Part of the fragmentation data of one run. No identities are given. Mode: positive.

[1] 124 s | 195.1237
89.0601=100,133.0865=18,136.0479=9,189.0411=5,195.1226=17

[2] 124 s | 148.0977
58.0657=9,65.0389=5,71.9297=8,72.9375=5,89.9402=15,102.0918=11,107.9064=5,107.9509=13,121.0291=8,121.0608=5,125.9171=5,125.9613=5,130.9671=7,148.0975=100

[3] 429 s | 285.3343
60.0809=17,99.0440=6,115.9636=10,116.9716=16,132.0904=6,155.0911=5,202.9335=5,210.8834=9,233.8988=11,238.8773=8,257.1182=5,261.8943=15,262.8935=6,285.3342=100

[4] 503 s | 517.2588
65.0858=5,105.0700=22,119.0856=100,133.0655=10

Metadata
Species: Homo sapiens
Mass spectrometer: Q Exactive
Sample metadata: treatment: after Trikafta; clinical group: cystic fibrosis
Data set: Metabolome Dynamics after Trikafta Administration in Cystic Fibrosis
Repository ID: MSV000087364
